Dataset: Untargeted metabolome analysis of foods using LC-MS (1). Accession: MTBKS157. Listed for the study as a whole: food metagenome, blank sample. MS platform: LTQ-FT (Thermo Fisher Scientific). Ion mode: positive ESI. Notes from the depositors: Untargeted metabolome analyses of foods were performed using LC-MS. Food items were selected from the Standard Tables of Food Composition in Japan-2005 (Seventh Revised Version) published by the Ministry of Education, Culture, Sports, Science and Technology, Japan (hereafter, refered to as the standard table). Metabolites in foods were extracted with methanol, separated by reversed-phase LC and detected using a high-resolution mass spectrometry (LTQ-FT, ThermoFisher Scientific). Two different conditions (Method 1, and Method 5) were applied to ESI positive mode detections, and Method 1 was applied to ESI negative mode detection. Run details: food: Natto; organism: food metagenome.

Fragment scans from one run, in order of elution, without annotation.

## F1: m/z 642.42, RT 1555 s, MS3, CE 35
385.1849 13
415.1838 17
438.2199 15
456.3577 24
513.4866 12
514.1796 15
543.4599 23
553.3804 23
571.3452 48
606.5032 19
607.3885 23
614.5295 13
624.4360 100
625.4689 19

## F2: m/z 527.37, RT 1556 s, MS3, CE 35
228.2691 18
286.2274 23
323.1733 7
341.3630 53
393.4174 16
399.2060 14
414.3017 51
428.2965 46
438.2988 31
456.3742 98
491.2587 13
508.8820 11
509.5059 100
510.4643 22

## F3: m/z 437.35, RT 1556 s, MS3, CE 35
137.7630 2
152.1236 2
225.0985 100
234.9921 2
243.1616 92
322.2925 4
332.3149 38
340.2412 21
350.3178 12
401.4167 4
419.2470 73

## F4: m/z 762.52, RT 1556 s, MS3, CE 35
225.0761 7
332.1975 5
419.3173 45
437.3323 38
518.5706 5
536.3815 34
629.3632 7
657.3513 4
675.5202 10
705.8947 3
718.5457 7
726.6585 6
734.4900 5
744.5214 100

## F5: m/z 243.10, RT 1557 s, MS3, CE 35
132.0324 11
197.1212 100
225.0055 75

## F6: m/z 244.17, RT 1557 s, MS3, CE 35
61.4081 4
101.4281 9
131.8778 4
181.1516 5
197.0470 13
198.2114 29
225.9655 100

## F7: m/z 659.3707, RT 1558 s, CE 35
300.1709 8
341.4034 12
415.3674 11
428.2078 11
432.3252 35
438.3428 11
456.4208 15
509.3614 7
527.4217 57
545.4321 12
560.3796 8
624.4055 9
641.6856 36
642.5156 100

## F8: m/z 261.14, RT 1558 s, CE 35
243.1098 100

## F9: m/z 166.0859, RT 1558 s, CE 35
120.0547 16
120.9709 100
148.9254 2
149.9128 11

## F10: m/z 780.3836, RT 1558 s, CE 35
225.0359 2
243.1128 4
419.3840 6
437.3417 100
536.2886 7
554.3508 14
647.3937 3
675.4484 9
744.4084 9
762.3707 37

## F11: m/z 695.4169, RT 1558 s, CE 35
323.2675 9
340.2690 21
341.2475 15
437.3118 79
438.4131 22
463.2938 45
464.3680 11
480.3655 98
481.4592 30
497.4094 100
498.3912 23
677.5635 26
678.4290 38
679.5332 12

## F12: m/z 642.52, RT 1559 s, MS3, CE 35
415.3129 18
456.4278 18
511.3762 12
529.3405 17
535.3626 13
543.3192 27
553.3920 35
563.5406 11
571.3200 65
596.5949 21
606.4977 13
614.4586 49
624.4317 100
625.2333 19
